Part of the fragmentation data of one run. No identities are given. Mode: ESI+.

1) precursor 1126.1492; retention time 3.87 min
125.1688/10; 179.1290/10; 185.1998/8; 205.0270/7; 205.1302/100; 206.1378/19; 207.1008/10; 207.1413/11; 209.0823/9; 209.1152/10; 223.1365/20; 271.1791/7; 558.3110/10; 604.8655/7; 630.2925/8; 922.0007/6; 929.1580/3; 940.5072/4; 944.0234/7; 944.9928/6; 947.3131/3; 947.9319/6; 950.9615/3; 962.6404/3; 966.5471/8; 986.3119/6; 1066.8776/6; 1067.7294/5; 1068.3147/2

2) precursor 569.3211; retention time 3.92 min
115.9675/21; 205.1324/15; 206.0085/11; 207.0296/18; 268.9452/8; 342.9476/14; 363.8990/14; 389.8487/10; 391.9067/23; 395.4807/16; 405.8828/15; 407.2271/18; 412.8534/12; 413.2660/13; 421.0629/15; 426.0315/12; 433.9556/20; 442.3253/13; 446.1175/9; 451.0030/19; 454.4842/20; 463.8369/20; 469.4822/18; 497.9677/18; 506.7603/13; 507.8990/7; 525.1736/7; 529.1310/24; 539.8013/14; 551.1761/12; 566.2492/15; 567.2829/18; 567.5999/15; 569.3187/100

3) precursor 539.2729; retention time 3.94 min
96.0172/24; 170.9715/15; 171.9775/15; 184.0748/17; 206.9924/20; 218.8905/23; 226.9583/23; 270.8613/19; 274.9549/23; 284.8609/16; 340.7985/16; 351.1418/17; 360.8528/15; 393.2475/23; 395.4843/63; 395.9875/22; 405.4779/15; 410.8783/18; 424.4022/24; 424.4740/41; 432.4855/20; 433.9889/16; 436.8421/28; 442.5137/27; 442.9828/18; 451.1595/22; 451.4958/19; 452.0120/19; 480.4791/21; 492.8158/15; 498.4946/20; 504.4287/17; 537.2380/16; 537.2798/17; 539.2704/100

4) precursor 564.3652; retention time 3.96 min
133.0856/100; 135.0125/32; 155.1177/34; 157.0847/22; 177.1119/32; 178.1155/32; 207.0784/31; 252.1230/10; 265.1593/36; 326.9684/12; 350.8994/24; 368.9624/38; 374.0531/22; 381.8420/29; 393.3028/27; 395.4728/36; 404.4886/31; 405.0773/18; 416.4728/8; 447.7712/17; 448.0998/21; 451.1511/14; 452.9496/24; 458.7884/19; 460.3970/49; 461.2045/18; 463.2071/29; 471.7578/7; 473.9867/12; 475.5176/29; 491.0235/34; 496.3125/41; 503.9729/23; 519.3108/22; 521.3356/12

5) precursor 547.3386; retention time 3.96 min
115.9632/35; 116.9577/33; 117.9586/35; 133.0889/100; 135.1119/18; 158.9562/23; 168.9399/24; 177.1189/29; 179.0651/33; 213.1163/26; 231.9721/27; 280.1108/14; 291.9590/28; 292.8916/32; 309.1722/37; 314.8571/22; 319.6536/31; 322.8606/34; 344.8522/30; 363.0945/34; 404.8490/18; 413.2944/32; 419.3331/27; 426.4713/14; 466.8209/22; 471.1398/22; 475.3657/36; 478.2776/31; 490.8251/20; 491.3367/30; 503.3698/36; 527.3287/24; 544.2034/21; 544.8815/13; 545.2161/23

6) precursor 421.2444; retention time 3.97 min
127.0440/18; 130.9843/20; 149.0237/16; 157.0747/20; 177.0467/18; 205.1325/20; 236.0826/16; 237.0254/18; 237.1602/15; 239.0829/12; 239.1229/21; 243.1128/13; 253.0847/7; 270.1019/21; 270.8482/8; 274.1831/13; 278.0327/15; 289.1601/12; 302.8738/7; 308.8958/20; 309.1267/20; 319.9597/10; 322.0707/11; 331.2290/16; 344.0469/12; 358.2224/10; 373.2221/14; 385.8389/6; 390.1003/16; 396.0549/13; 404.1765/21; 419.1701/12; 419.2325/32; 419.2761/11; 421.2393/100

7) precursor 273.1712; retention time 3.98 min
76.0398/35; 113.0180/27; 115.9503/40; 118.9745/44; 126.0252/40; 130.9341/43; 139.0054/49; 157.8414/47; 164.9308/27; 170.0696/57; 172.0741/59; 172.1080/35; 182.9315/43; 184.0747/47; 184.1123/97; 185.1214/100; 185.1510/53; 186.1235/45; 187.1279/48; 190.9728/38; 191.9366/31; 195.9780/50; 198.1220/30; 198.9374/91; 200.1037/36; 215.1199/45; 216.1370/48; 216.9411/41; 228.1411/45; 234.9511/86; 238.0468/28; 241.1399/45; 243.8270/64; 256.1680/50; 257.1696/29; 273.1689/62

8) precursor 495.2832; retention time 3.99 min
213.0378/20; 229.0740/20; 232.0933/28; 241.1213/29; 241.8048/8; 250.1170/21; 264.1328/22; 276.9286/23; 290.8988/32; 304.3232/28; 311.1561/22; 324.8699/24; 329.9261/35; 334.1440/34; 349.0747/17; 350.8806/16; 355.0349/22; 355.1174/27; 362.8593/18; 363.3561/45; 364.8297/19; 375.8141/20; 381.8302/15; 385.2252/20; 385.9443/24; 404.0282/23; 405.2173/16; 411.0314/25; 417.1552/22; 423.9388/20; 425.0050/19; 431.1490/27; 476.1642/31; 493.2221/9; 493.2840/22; 495.2809/100

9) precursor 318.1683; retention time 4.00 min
109.0979/13; 124.9885/19; 139.0500/18; 153.1286/17; 176.1025/7; 178.1231/31; 179.1277/17; 187.0953/20; 187.1470/15; 198.9595/11; 205.1295/100; 206.1324/33; 209.0794/10; 210.9051/18; 220.8679/11; 223.1989/12; 227.1442/11; 231.9054/35; 233.0495/17; 233.8949/15; 234.0441/18; 237.9517/17; 244.8911/12; 246.9229/20; 256.8666/16; 260.1756/12; 266.0091/10; 270.0692/11; 274.9350/18; 279.1256/12; 297.9098/16; 306.1489/20; 310.8122/16; 316.1931/25

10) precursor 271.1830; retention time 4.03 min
69.9168/33; 97.9794/38; 109.1437/35; 138.9632/37; 147.1153/28; 149.0237/39; 156.9201/37; 158.0941/24; 158.9763/33; 163.0270/20; 166.9178/31; 166.9795/42; 168.9709/33; 169.1236/33; 171.1017/26; 174.9897/32; 180.8781/34; 182.0954/28; 182.9424/30; 185.1192/62; 186.0812/36; 186.1246/29; 194.9180/26; 196.1074/37; 198.1282/100; 211.1278/32; 212.1490/24; 213.1599/33; 215.0923/33; 226.1584/51; 226.8774/28; 231.9297/33; 232.9554/37; 247.0762/28; 267.1400/35; 271.1809/74

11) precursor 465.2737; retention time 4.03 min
161.0155/80; 173.0939/62; 175.0081/41; 178.1182/62; 194.0769/70; 235.1294/50; 235.1508/69; 252.0535/53; 266.1357/100; 290.8819/64; 306.9400/56; 319.0489/47; 321.7958/69; 322.9786/53; 329.9190/88; 333.1335/55; 346.8658/28; 350.8062/53; 354.9225/67; 356.1347/69; 364.9591/52; 370.1753/28; 370.3630/53; 373.8491/59; 375.0952/89; 390.7964/62; 399.3731/62; 409.0648/39; 413.2256/48; 413.8489/47; 446.8577/47; 447.2365/58; 463.0915/31; 463.2071/47; 463.2499/70; 463.3082/70

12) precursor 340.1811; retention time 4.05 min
62.9911/82; 123.1197/56; 124.0822/66; 148.0849/60; 152.1499/68; 164.0298/72; 165.0101/51; 188.1039/81; 205.1277/100; 207.0869/68; 220.2146/62; 236.1559/56; 237.1265/69; 253.1448/68; 256.9400/62; 259.9797/53; 262.9438/54; 267.1335/54; 268.9778/51; 272.1304/62; 278.9095/53; 279.1256/75; 279.1921/62; 284.9012/60; 296.2015/54; 301.0580/63; 312.1083/56; 316.1615/59; 317.1494/82; 317.3766/84; 318.1500/84; 320.3406/75; 320.9002/50; 325.1068/63; 337.6715/76; 340.1773/75

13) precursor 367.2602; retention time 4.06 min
109.0647/26; 115.0733/35; 125.0552/30; 135.0911/39; 145.0177/25; 148.1116/26; 154.8080/36; 156.1366/66; 158.9260/26; 185.1145/100; 186.1151/32; 191.1104/39; 205.1316/49; 208.9816/31; 211.0150/35; 212.1353/27; 217.1654/33; 227.8948/44; 233.0738/25; 239.1290/28; 243.0414/32; 250.9203/45; 264.9000/50; 266.9578/43; 267.1497/32; 273.2545/43; 274.8624/25; 282.8723/32; 297.8995/30; 301.8597/47; 309.1232/31; 315.3940/46; 322.2207/38; 324.2317/29; 339.2167/24; 342.9218/29

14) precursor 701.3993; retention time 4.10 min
235.0896/9; 260.0919/7; 403.8441/3; 426.8739/7; 438.8992/8; 486.8116/5; 496.4496/7; 532.0052/9; 532.7997/11; 552.7938/6; 552.9576/6; 556.7129/4; 559.7554/10; 569.7496/14; 571.7610/7; 571.7943/6; 576.3150/4; 602.9429/3; 606.0797/9; 612.7570/9; 639.1877/8; 653.6499/8; 689.8651/7; 699.3964/8; 699.7069/6; 701.3930/100

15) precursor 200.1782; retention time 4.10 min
96.9360/25; 106.9877/31; 115.0541/27; 116.9792/39; 118.9658/21; 120.9561/51; 122.9535/37; 138.9593/33; 140.9588/32; 150.9591/38; 156.9609/100; 157.9639/25; 158.9636/27; 159.9715/47; 168.9656/30; 174.9770/49; 175.0027/32; 176.2027/18; 176.9832/49; 183.0661/30

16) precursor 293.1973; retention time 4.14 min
99.9713/21; 114.0948/28; 134.9453/26; 136.9270/23; 140.1424/25; 149.1306/22; 161.1391/21; 171.0651/22; 174.1034/23; 174.9053/21; 181.1216/24; 187.9209/28; 191.1405/28; 193.0743/21; 193.1177/45; 193.9215/24; 194.0821/41; 198.1153/26; 206.7604/21; 207.1297/45; 210.1253/26; 211.1266/26; 212.0947/100; 213.1045/24; 229.0871/32; 230.1101/83; 231.1149/26; 233.1040/21; 234.9004/20; 235.0956/24; 239.1042/23; 248.1151/44; 257.1172/24; 258.1184/23; 262.0988/22; 263.1244/27

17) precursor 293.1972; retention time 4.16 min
160.1313/18; 171.0731/19; 175.0608/15; 183.0340/13; 184.1153/28; 185.1241/13; 193.1242/13; 194.0857/51; 195.0922/13; 198.0790/24; 202.1271/23; 207.1230/18; 211.0757/13; 211.1336/26; 212.0966/100; 213.0964/28; 220.1291/13; 225.9101/14; 229.0591/12; 229.7494/17; 229.8430/13; 230.1075/74; 230.8549/16; 231.1132/22; 231.9297/15; 235.9267/12; 239.1034/39; 240.1047/14; 246.1355/13; 248.0533/13; 248.1142/42; 257.1167/19; 266.1260/13; 269.1346/19; 291.1468/14

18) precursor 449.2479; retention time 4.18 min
97.8947/25; 100.9829/37; 101.9552/32; 138.1269/28; 163.8998/26; 177.1076/32; 184.0736/38; 186.1138/24; 203.0738/40; 206.1314/28; 220.0907/40; 235.0531/29; 240.0940/24; 258.1025/100; 259.1132/69; 265.1343/51; 266.1715/29; 267.1038/68; 269.2162/34; 270.2786/26; 274.0711/32; 276.1143/54; 276.8393/30; 285.1114/84; 286.1135/29; 287.8417/31; 300.9579/45; 308.9659/31; 316.1440/45; 344.2279/25; 360.1084/34; 361.2008/32; 374.8273/28; 378.8571/35; 407.8622/29; 447.2534/33

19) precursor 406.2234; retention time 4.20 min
133.0870/57; 137.1298/37; 144.0773/48; 177.1155/48; 185.0996/37; 186.1014/38; 188.0575/43; 214.1461/41; 216.0698/58; 220.0788/65; 221.0994/43; 221.1312/45; 222.1060/49; 224.1398/46; 230.0904/54; 320.8966/46; 334.3478/42; 338.2496/37; 341.2800/49; 342.2661/44; 344.1798/45; 364.3737/52; 368.1867/39; 373.6913/41; 378.0207/45; 385.1198/38; 393.2041/38; 403.7075/100; 404.2176/42

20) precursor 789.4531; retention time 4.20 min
107.9638/39; 177.1129/68; 205.1353/12; 214.0354/5; 285.0759/45; 314.2181/32; 349.9790/9; 350.3887/16; 352.7062/13; 408.1837/30; 413.2498/24; 555.0426/35; 558.8943/24; 570.1016/12; 598.8547/36; 626.2117/31; 642.7657/22; 650.7530/17; 680.7629/23; 696.8672/45; 699.0862/14; 701.8096/35; 723.6959/32; 727.7064/24; 734.6760/30; 789.4426/100

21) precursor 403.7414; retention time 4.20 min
84.8828/55; 107.0701/40; 122.0663/38; 133.0836/42; 133.1158/45; 134.0913/42; 144.0743/100; 166.0924/47; 177.1101/40; 184.0991/38; 196.0895/44; 199.0943/39; 205.1324/52; 221.1024/86; 241.0781/39; 245.0593/44; 265.1106/43; 265.1787/40; 266.0383/38; 287.1464/40; 294.7406/41; 297.2266/47; 298.1091/52; 301.1201/43; 305.1607/38; 323.2290/46; 326.3065/41; 326.9072/43; 342.8739/43; 350.8993/42; 352.9006/41; 354.4052/62; 356.8976/45; 357.8307/58; 359.2477/49; 366.3558/45

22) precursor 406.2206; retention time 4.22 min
102.0657/21; 133.0856/13; 135.0841/11; 144.0796/9; 146.0924/14; 149.0236/11; 157.0909/12; 168.1063/10; 177.1154/20; 187.1115/9; 212.1004/10; 212.9012/9; 219.0730/11; 222.1622/10; 247.1011/13; 250.0602/11; 268.9352/14; 275.1098/16; 278.0757/12; 284.1624/17; 293.1673/17; 298.9445/11; 311.8691/10; 337.8761/13; 339.0588/10; 359.4248/10; 360.2138/11; 363.0487/10; 378.2294/13; 381.3052/13; 391.1621/12; 400.6626/17; 403.2923/12; 404.2090/12; 404.6884/14; 406.2156/100

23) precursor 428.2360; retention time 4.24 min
111.0750/57; 114.1060/45; 133.0858/50; 144.0759/57; 145.0991/53; 166.0881/66; 167.0951/54; 177.1117/96; 202.9006/49; 205.1266/88; 214.9564/51; 221.1369/44; 240.0931/47; 246.0665/51; 286.9708/43; 291.1125/43; 295.9889/51; 299.1992/46; 300.2019/47; 315.8818/69; 323.8983/59; 329.8753/49; 341.8977/47; 347.1658/45; 352.9676/60; 358.8797/62; 369.1762/70; 384.7095/54; 386.8478/43; 391.0125/50; 391.2053/60; 399.2216/48; 403.1723/46; 413.1281/46; 425.7337/100; 426.2066/49

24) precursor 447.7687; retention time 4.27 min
104.1067/68; 133.0856/51; 144.0796/59; 166.0945/94; 175.0369/44; 177.1101/67; 184.0764/100; 188.1065/51; 192.1020/70; 202.1501/44; 205.1494/61; 219.0494/58; 223.1334/56; 259.7421/84; 263.1308/52; 278.1420/43; 285.1194/46; 296.8936/49; 320.2158/62; 350.9923/43; 352.8255/44; 362.0255/38; 362.8212/49; 368.1902/80; 369.1227/46; 369.3789/43; 371.1828/49; 371.8734/58; 376.8449/72; 379.1086/46; 385.8816/57; 389.8484/56; 396.2843/57; 422.7961/58; 425.2346/53; 432.2074/43

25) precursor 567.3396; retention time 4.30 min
87.0807/75; 114.0550/25; 124.0068/54; 184.0774/61; 213.0929/63; 236.1252/46; 284.9111/47; 357.1192/47; 367.1179/63; 381.9779/96; 393.1762/65; 393.3262/26; 401.8307/60; 407.1145/58; 409.9022/81; 414.8047/49; 418.7827/60; 436.0226/58; 448.8665/68; 452.8433/51; 459.8075/26; 475.8080/100; 476.7854/63; 484.2459/54; 506.8899/68; 520.7038/54; 548.1940/44; 551.2226/70; 561.5085/30; 562.4144/46; 565.3115/21

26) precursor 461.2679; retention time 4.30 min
117.0933/48; 122.9783/44; 124.0822/62; 144.0772/40; 166.1009/79; 176.9912/49; 177.1094/36; 186.0892/38; 193.1241/64; 195.0050/100; 210.1224/33; 218.9345/33; 221.1379/52; 275.0669/44; 297.1681/61; 305.0701/41; 305.1570/58; 344.9074/34; 346.8915/49; 368.8742/48; 373.1795/59; 374.0028/49; 387.2826/39; 402.2817/58; 405.1651/54; 411.8751/36; 414.2860/40; 420.1891/37; 423.1154/43; 426.2737/44; 427.9149/44; 433.1431/46; 433.1845/41; 442.0948/44; 458.2809/51; 459.1309/71

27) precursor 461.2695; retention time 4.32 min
122.0664/31; 133.0952/38; 135.0564/38; 144.0773/58; 166.0934/31; 175.0950/37; 176.8137/35; 177.1086/68; 188.1067/38; 205.1335/48; 210.1255/46; 217.0364/41; 217.0951/30; 221.1408/38; 236.9366/46; 278.9063/36; 305.1364/39; 326.1449/30; 330.8560/29; 338.3852/46; 342.7966/39; 363.0415/38; 367.0839/29; 370.7845/33; 371.2522/41; 381.9743/35; 396.2530/30; 405.1494/32; 423.2263/38; 427.7300/30; 428.3024/30; 430.1869/33; 444.1608/35; 457.2295/51; 459.1563/100; 459.4239/38

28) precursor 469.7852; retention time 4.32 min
133.0815/89; 144.0797/74; 146.0911/93; 153.0573/77; 178.1209/68; 188.1012/82; 205.1349/84; 210.1168/72; 220.1261/70; 222.0052/65; 265.1658/63; 274.9153/70; 287.0352/63; 288.1321/51; 306.0515/68; 314.9737/37; 318.0685/65; 334.8067/37; 353.4318/100; 354.8551/93; 354.8813/40; 369.0504/42; 372.8839/54; 389.8567/54; 393.9821/51; 407.8380/40; 409.1011/72; 411.1217/74; 413.1205/51; 419.2191/49; 426.4384/65; 434.2253/75

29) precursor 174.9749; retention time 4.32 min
92.0608/4; 116.0619/23; 119.8969/28; 137.9772/26; 138.9504/100; 139.0196/42; 150.8956/17; 156.9655/34; 158.0566/22; 158.9738/24; 174.9725/31

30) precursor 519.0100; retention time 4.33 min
171.0809/31; 221.1373/31; 234.1721/31; 271.9894/31; 274.8196/33; 303.0471/43; 332.9846/41; 387.4631/32; 395.4868/33; 395.9754/40; 396.4749/34; 407.8622/40; 417.1189/39; 419.8672/31; 423.0216/34; 424.4738/31; 424.9806/31; 442.4977/43; 442.7190/35; 442.9828/32; 444.8279/31; 451.4993/68; 451.9795/34; 452.5007/33; 469.1633/41; 477.2640/34; 480.4782/36; 480.9937/35; 487.2863/32; 489.4901/34; 491.2839/33; 498.4864/100; 498.9973/35; 499.5103/34; 507.5049/39; 508.4959/39

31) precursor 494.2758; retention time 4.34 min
102.0698/73; 133.0812/71; 137.0646/90; 140.1412/60; 166.0934/86; 177.1081/65; 210.1168/75; 222.1417/83; 232.1268/70; 235.1294/56; 273.1624/52; 291.1909/81; 300.0022/86; 311.1492/57; 333.8859/57; 347.2107/62; 352.8820/70; 368.1830/68; 375.3168/62; 377.8582/59; 382.9669/59; 387.8432/59; 390.8870/62; 404.8730/73; 435.8485/59; 444.2153/59; 448.7742/64; 453.3818/59; 458.9462/56; 461.1960/60; 467.1177/68; 480.3038/65; 491.2620/71; 492.1047/68; 492.2504/64; 492.2946/100

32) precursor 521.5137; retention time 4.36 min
130.0497/28; 309.9005/26; 336.2393/28; 337.1450/23; 365.1301/25; 368.9662/29; 376.1153/24; 401.8309/22; 403.4764/29; 414.8171/27; 417.4277/34; 422.8086/24; 424.4902/32; 424.9927/24; 433.4831/35; 435.9688/38; 442.4883/34; 442.9834/31; 451.4881/74; 451.9969/33; 452.4790/31; 476.9247/26; 480.4730/37; 489.4750/30; 489.6924/23; 492.2149/26; 493.9164/28; 496.7426/26; 498.4893/72; 498.9719/23; 499.4833/30; 500.4921/35; 507.4972/100; 507.9976/25; 510.4904/28; 519.2290/23

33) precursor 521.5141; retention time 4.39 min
188.1012/37; 221.1431/44; 328.9148/50; 334.8503/34; 386.4677/42; 392.8491/36; 395.9931/37; 400.8622/37; 402.0785/52; 403.1198/37; 405.9711/55; 408.0229/44; 424.4799/43; 424.8288/45; 426.8372/37; 433.4808/36; 442.5025/43; 442.9768/33; 447.1944/33; 450.3778/34; 451.4972/33; 451.9865/36; 452.0139/44; 465.0080/36; 477.2161/41; 480.4840/75; 481.4822/45; 492.7893/40; 496.0909/59; 498.5048/100; 502.7360/39; 504.6612/37; 507.4998/70; 507.5941/36; 516.8464/56; 518.7849/46

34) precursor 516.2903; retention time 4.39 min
103.0797/57; 117.0934/45; 133.0862/79; 155.0961/56; 166.0882/100; 178.0970/50; 191.1297/43; 215.1259/38; 221.1461/36; 237.1082/44; 261.1139/43; 267.0879/32; 288.3112/35; 303.1406/50; 309.1862/38; 341.1367/36; 360.8982/41; 384.8700/41; 392.8293/43; 393.2081/34; 395.4768/39; 397.8036/39; 403.3726/40; 403.8884/51; 407.0265/55; 411.9684/40; 413.2621/48; 429.3327/40; 429.3987/39; 435.2130/44; 435.9357/55; 439.2665/47; 455.0997/35; 456.2256/51; 461.7989/39; 513.7695/38

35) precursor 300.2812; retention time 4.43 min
72.9530/13; 97.1085/13; 98.9748/11; 123.1241/12; 134.0567/12; 140.1442/100; 160.9902/14; 170.0774/12; 171.1197/13; 172.1080/16; 173.0886/15; 175.0449/12; 176.0813/13; 186.0920/13; 187.1333/16; 189.0769/17; 206.9065/15; 208.1279/14; 208.1714/13; 209.1487/13; 217.0715/12; 223.1216/13; 233.9375/15; 235.1049/12; 249.1233/13; 253.1669/13; 256.1111/12; 259.1941/11; 263.7300/52; 264.2343/13; 264.9000/11; 284.2297/13

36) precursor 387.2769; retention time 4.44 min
127.0350/68; 134.0890/61; 137.0622/53; 140.1435/45; 141.0781/58; 149.0244/72; 178.1169/62; 205.1273/100; 207.1298/53; 210.1052/54; 212.0989/99; 227.1142/54; 230.0994/70; 241.0966/51; 244.9004/55; 252.9037/51; 254.1672/50; 256.0952/55; 265.0360/57; 277.1605/50; 282.1330/62; 288.8791/88; 310.8753/46; 311.9220/49; 318.8711/46; 319.9097/64; 322.1743/57; 322.2064/50; 328.8822/58; 331.2289/46; 347.8970/53; 353.1660/51; 354.8812/51; 355.2112/53; 367.0723/46; 373.8375/49

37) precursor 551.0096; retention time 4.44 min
113.9700/64; 115.9684/82; 148.0728/45; 191.0361/60; 195.1013/47; 205.1267/49; 323.1896/52; 324.8735/52; 349.0822/60; 350.1577/57; 366.1844/46; 372.1922/44; 398.0218/54; 404.9610/45; 414.2700/49; 415.9773/45; 431.4962/58; 434.8392/40; 441.4717/60; 442.4633/61; 442.5429/42; 443.5358/43; 453.4663/43; 453.9920/49; 464.4843/65; 472.9731/45; 477.2855/44; 481.9932/52; 490.0272/52; 499.4878/51; 508.3835/55; 510.0093/44; 525.4929/47; 528.4856/100; 529.4835/52; 537.0057/58

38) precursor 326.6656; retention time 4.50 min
109.0293/36; 111.0335/32; 126.0207/33; 127.0310/100; 128.0441/42; 130.0482/86; 133.1020/34; 145.0680/37; 150.0995/42; 157.1370/31; 166.9305/40; 170.0721/39; 170.1007/36; 171.1640/35; 173.0649/31; 176.9380/33; 181.0895/33; 184.0936/36; 184.1152/31; 185.0976/64; 186.1016/47; 186.1234/45; 187.0988/36; 192.9278/36; 197.0605/33; 198.1264/40; 230.0974/71; 248.1503/31; 253.0940/33; 266.1874/35; 267.1365/41; 285.2826/59; 294.1826/97; 295.1890/38; 307.0723/36; 307.8750/42

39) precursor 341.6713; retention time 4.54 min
93.0794/20; 95.0581/26; 123.1218/27; 126.0207/24; 130.0110/23; 130.0490/26; 144.0748/23; 165.0611/26; 170.0721/23; 173.1173/25; 184.0903/40; 185.0956/100; 186.1153/23; 187.0625/27; 187.0924/19; 196.1089/42; 197.0521/24; 198.1237/27; 208.1046/25; 210.0878/20; 216.0960/24; 226.1193/19; 229.0860/21; 232.0963/20; 237.1202/19; 255.0673/21; 260.8564/32; 264.1779/21; 264.8998/22; 269.9218/23; 272.0449/30; 308.9026/24; 320.1481/23; 325.1568/23; 327.1603/23; 338.1542/23

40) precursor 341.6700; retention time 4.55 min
99.0124/50; 102.0335/38; 105.0715/35; 106.0695/39; 114.8641/48; 126.0208/38; 130.0480/38; 131.0936/44; 135.1165/38; 142.9090/32; 170.0228/42; 184.0925/95; 185.0985/40; 186.1017/100; 189.0413/34; 197.1149/48; 225.1103/33; 229.0876/61; 230.0933/34; 238.8766/42; 254.1178/54; 265.1915/36; 265.9635/39; 273.1195/38; 273.8831/35; 279.9974/33; 288.1077/36; 298.2086/35; 303.1750/38; 306.1801/34; 309.1615/38; 320.1232/39; 323.2201/36; 324.1348/41; 325.1512/33; 325.2000/38

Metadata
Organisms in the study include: Acropora, Porites
MS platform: maXis
Study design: Coral holobionts on remote reef islands were sampled along transects across the interface with competing algae or other corals. Samples A to E run from coral, through the interaction zone, into the competitor. The study tests how self versus non-self interactions change the coral metabolome.
Extract: 70% methanol
Transect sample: D
Setting: Starbuck island
Method: maXis qTOF positive mode
Material: coral or algae tissue disc
Study: Southern Line Islands Coral Interactions metabolome
